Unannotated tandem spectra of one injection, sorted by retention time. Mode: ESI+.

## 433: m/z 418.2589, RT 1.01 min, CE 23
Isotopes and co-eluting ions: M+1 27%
62.028	55
73.062	62
113.890	55
132.168	51
157.806	55
202.089	100
228.967	88
260.911	53
282.285	57
311.042	65

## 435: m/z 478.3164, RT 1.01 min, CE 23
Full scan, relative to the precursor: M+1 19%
83.932	63
202.066	100
305.763	62
454.539	67

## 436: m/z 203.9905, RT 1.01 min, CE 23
88.978	28
91.074	16
91.956	17
168.968	16
169.830	16
202.078	100
203.990	100

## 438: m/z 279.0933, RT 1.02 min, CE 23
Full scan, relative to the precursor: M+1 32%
202.078	29
231.254	5
279.093	100

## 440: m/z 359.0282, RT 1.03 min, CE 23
50.911	17
59.063	15
103.127	17
202.078	100
228.964	54

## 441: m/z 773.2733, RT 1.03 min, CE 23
177.090	22
190.987	18
202.078	100
244.091	19
250.938	21
354.273	21
651.866	21
704.974	19

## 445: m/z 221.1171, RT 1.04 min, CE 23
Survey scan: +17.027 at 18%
66.994	4
69.912	4
90.977	16
181.188	4
202.078	22
203.902	4
221.117	100

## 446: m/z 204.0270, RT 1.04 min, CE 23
77.009	10
77.042	11
77.069	11
79.065	12
80.976	10
90.105	11
96.099	12
122.008	12
136.984	12
137.849	11
202.078	48
204.027	100

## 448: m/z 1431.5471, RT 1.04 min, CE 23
202.078	100
285.877	20
488.488	20
1096.340	24
1102.099	24
1179.516	19

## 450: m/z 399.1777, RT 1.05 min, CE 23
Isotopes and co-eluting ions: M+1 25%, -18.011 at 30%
102.973	2
144.884	2
154.967	2
202.078	13
228.972	5
290.160	2
293.291	3
390.032	2
399.178	100

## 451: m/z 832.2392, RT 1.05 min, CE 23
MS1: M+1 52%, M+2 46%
202.078	35
210.209	8
221.085	17
223.761	8
228.969	14
239.096	14
250.016	7
281.051	16
299.062	25
304.039	7
355.070	100
359.030	11
415.038	10
429.089	16
579.706	8
674.415	8

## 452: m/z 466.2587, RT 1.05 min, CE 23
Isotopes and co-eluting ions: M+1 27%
51.982	23
130.035	20
146.830	27
202.078	100
271.327	23
272.112	25

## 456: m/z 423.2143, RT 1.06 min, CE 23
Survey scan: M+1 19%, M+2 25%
57.929	5
120.031	5
154.106	6
228.965	6
231.154	6
343.964	6
345.233	6
351.700	6
423.214	100

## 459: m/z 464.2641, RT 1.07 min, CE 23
59.904	45
101.099	47
203.815	42
215.200	41
228.964	100
290.701	43
399.989	46
426.276	46

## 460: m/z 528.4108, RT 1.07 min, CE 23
78.074	56
93.901	64
121.929	56
129.030	50
174.165	53
202.066	100
290.954	72
405.854	53
410.739	69

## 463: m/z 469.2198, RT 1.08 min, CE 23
202.066	54
228.968	45
270.961	26
305.185	25
313.231	26
339.922	27
429.375	24
469.220	100

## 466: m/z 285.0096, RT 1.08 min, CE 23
50.973	97
59.041	83
98.918	100
121.051	88
143.936	84
230.149	96

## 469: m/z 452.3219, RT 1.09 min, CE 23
76.046	59
94.965	57
135.865	76
178.943	60
228.971	100
405.124	63

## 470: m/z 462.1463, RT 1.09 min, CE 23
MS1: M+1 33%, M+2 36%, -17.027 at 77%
54.056	49
228.959	89
228.972	100
304.722	61
305.128	48
335.798	50
389.130	65

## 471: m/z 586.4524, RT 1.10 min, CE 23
105.885	43
202.089	100
228.962	80
228.974	54
306.129	46
310.819	46
391.132	49
481.721	48
574.906	52

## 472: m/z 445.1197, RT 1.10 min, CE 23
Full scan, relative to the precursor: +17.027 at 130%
83.884	55
202.089	100
359.030	73
416.972	54

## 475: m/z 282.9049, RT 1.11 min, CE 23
94.126	61
116.996	61
228.965	100

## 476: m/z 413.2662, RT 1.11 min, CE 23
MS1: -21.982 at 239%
93.871	11
98.028	13
228.958	27
228.972	22
259.825	12
413.266	100

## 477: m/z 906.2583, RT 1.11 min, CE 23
110.070	14
228.969	100
253.910	13
267.711	14
355.071	24
429.089	31
468.025	17
804.486	14
806.337	15

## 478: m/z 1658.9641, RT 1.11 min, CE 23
207.318	92
304.460	86
334.065	84
399.256	100
748.020	91
1135.085	100
1402.284	93

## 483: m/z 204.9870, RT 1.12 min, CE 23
88.978	21
104.059	10
117.097	10
204.987	100

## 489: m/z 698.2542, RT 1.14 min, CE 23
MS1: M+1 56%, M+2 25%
85.923	32
198.145	39
202.066	71
212.934	39
228.966	68
277.016	37
295.103	100
351.247	35
583.459	38

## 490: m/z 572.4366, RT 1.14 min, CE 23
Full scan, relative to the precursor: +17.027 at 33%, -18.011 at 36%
228.963	84
231.734	91
249.862	99
343.297	97
344.320	83
348.186	97
410.053	100
510.184	95

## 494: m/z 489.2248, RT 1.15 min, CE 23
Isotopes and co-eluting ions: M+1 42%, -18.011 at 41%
53.913	5
69.022	5
90.904	5
198.902	5
228.963	8
228.976	5
400.986	6
489.225	100

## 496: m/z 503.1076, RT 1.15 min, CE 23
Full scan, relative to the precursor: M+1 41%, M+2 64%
88.978	32
98.120	27
154.168	36
190.840	33
228.970	35
263.720	35
281.051	63
299.061	85
329.038	30
359.029	53
415.036	100

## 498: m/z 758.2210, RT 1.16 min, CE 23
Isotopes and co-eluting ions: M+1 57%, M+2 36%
80.948	6
99.869	6
149.045	16
197.874	7
204.147	7
221.086	17
225.043	7
228.963	13
236.024	6
239.095	17
281.051	34
295.103	10
299.062	100
341.018	8
355.070	39
359.028	38
370.873	6
415.036	49
429.088	66
503.106	50
546.228	6

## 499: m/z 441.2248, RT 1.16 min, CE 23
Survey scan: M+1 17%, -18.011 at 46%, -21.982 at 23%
154.883	4
419.797	4
441.224	100

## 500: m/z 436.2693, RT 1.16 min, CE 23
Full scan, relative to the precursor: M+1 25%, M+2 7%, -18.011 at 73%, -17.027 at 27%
88.978	100
191.800	86
197.180	87
222.253	83
225.806	82
320.064	79

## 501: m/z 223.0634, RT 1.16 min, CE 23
49.996	17
115.120	19
117.906	17
118.983	19
161.137	20
194.893	18
223.063	100

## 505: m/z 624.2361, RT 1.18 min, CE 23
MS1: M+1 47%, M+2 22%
228.965	100
321.888	41
457.765	37
584.906	44

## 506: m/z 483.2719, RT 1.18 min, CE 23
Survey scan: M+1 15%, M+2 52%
60.920	9
67.922	8
139.000	8
151.163	10
228.962	8
313.680	9
483.271	100

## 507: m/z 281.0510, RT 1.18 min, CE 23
70.000	23
77.966	22
82.932	20
157.001	21
172.888	23
182.060	26
182.142	22
228.963	46
273.087	22
281.051	100

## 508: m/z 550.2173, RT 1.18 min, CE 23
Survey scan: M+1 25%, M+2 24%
59.954	59
67.935	48
202.066	100
436.082	57

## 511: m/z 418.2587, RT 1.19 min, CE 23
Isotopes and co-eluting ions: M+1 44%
57.433	68
60.151	57
90.246	57
139.692	56
170.632	64
173.187	56
174.430	54
180.264	66
228.964	100
234.428	63
240.493	51

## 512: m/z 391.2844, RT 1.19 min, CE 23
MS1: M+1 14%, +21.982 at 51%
57.192	63
67.175	64
70.156	77
75.341	67
81.241	74
82.547	69
88.978	100
130.534	66
136.425	76
193.226	83
194.473	64

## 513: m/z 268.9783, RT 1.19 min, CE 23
56.870	60
74.606	67
133.934	64
155.606	56
168.365	64
197.039	55
228.969	100

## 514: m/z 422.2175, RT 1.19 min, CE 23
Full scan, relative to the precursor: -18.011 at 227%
165.099	89
230.893	100
344.332	91
363.219	92
389.278	92

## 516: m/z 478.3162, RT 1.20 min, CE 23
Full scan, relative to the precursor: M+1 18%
201.881	88
210.003	81
228.960	100
228.972	75

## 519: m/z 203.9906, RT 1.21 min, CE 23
127.071	15
138.032	14
202.066	28
203.990	100

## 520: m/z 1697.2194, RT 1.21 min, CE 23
154.947	52
159.810	53
181.719	52
198.129	61
201.068	57
202.089	100
310.172	57
358.977	61

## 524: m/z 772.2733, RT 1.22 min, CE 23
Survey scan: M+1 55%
107.967	59
202.089	100
228.962	72
360.409	48
395.287	52
452.743	57

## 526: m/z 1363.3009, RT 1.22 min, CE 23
158.082	67
202.089	100
228.768	61
239.934	69
257.922	69
292.167	68
570.874	67
860.981	67
889.155	71

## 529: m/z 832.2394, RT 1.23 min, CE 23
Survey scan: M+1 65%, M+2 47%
88.978	10
147.190	9
202.089	15
221.085	22
228.963	13
239.096	13
281.052	11
299.062	30
322.348	9
355.070	100
359.029	11
404.062	13
415.037	20
429.090	15
744.820	11

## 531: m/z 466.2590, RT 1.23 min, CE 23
55.922	27
59.949	33
88.978	35
111.067	32
112.050	30
127.061	28
202.066	57
228.969	100
368.931	35

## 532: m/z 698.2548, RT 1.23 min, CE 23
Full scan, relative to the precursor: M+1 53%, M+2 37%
79.110	73
88.978	100
94.012	73
103.918	74
119.082	72
228.970	81
405.070	81
407.338	83
569.944	82
623.919	81

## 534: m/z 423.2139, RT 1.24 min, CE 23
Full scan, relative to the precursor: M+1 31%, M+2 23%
79.001	5
101.036	5
106.923	5
162.985	6
228.966	8
264.113	5
292.228	5
306.779	5
423.213	100

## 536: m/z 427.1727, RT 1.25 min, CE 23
50.031	19
50.911	22
228.968	31
427.173	100

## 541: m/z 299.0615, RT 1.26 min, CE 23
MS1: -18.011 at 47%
107.961	42
121.118	51
170.196	50
207.023	49
225.127	100
228.966	49
258.964	45
282.996	57
299.062	59

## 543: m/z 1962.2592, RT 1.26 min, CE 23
155.751	21
202.066	45
210.553	24
212.967	28
228.957	98
228.974	100
350.658	22
351.598	23
461.939	23
809.300	24
990.704	25
1055.154	24
1426.585	25
1539.646	24
1653.255	23

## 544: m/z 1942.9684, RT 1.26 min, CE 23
173.551	91
175.825	85
184.826	93
312.568	100
378.213	86
379.689	97
613.343	96

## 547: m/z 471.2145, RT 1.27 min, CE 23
129.882	13
137.136	11
226.791	13
228.962	18
304.336	13
471.213	100

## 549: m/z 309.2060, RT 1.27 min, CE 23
57.733	47
78.568	41
84.758	42
89.824	47
91.442	45
118.145	45
118.748	42
164.122	41
190.516	38
228.964	100

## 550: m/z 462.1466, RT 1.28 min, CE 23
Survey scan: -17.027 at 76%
71.970	29
182.079	26
202.078	100
228.966	35

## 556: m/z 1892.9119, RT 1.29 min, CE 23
158.172	16
190.106	18
193.867	20
202.078	100
228.967	25
252.960	15
304.869	20
328.240	17
955.671	19

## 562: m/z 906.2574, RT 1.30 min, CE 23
107.967	20
202.078	100
203.081	23
228.969	29
269.751	22
348.111	17
355.070	32
393.242	24
429.089	37
624.598	24

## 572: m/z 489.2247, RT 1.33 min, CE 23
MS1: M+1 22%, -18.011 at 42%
90.968	5
146.149	6
178.108	6
400.983	7
489.225	100

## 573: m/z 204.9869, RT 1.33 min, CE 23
88.978	23
148.099	12
204.987	100

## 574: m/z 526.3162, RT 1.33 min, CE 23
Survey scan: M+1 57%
58.933	62
228.967	100
369.876	69
473.247	81

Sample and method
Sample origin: Homo sapiens
Instrument: Thermo Orbitrap Exploris 240
Study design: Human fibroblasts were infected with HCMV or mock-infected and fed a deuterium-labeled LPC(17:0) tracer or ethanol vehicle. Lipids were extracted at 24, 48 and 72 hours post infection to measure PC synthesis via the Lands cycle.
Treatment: HCMV infection (TB40/E-GFP)
Material: cultured fibroblast cells
Strain: HFF-hTERT fibroblasts
Time: 48 hours post infection
Run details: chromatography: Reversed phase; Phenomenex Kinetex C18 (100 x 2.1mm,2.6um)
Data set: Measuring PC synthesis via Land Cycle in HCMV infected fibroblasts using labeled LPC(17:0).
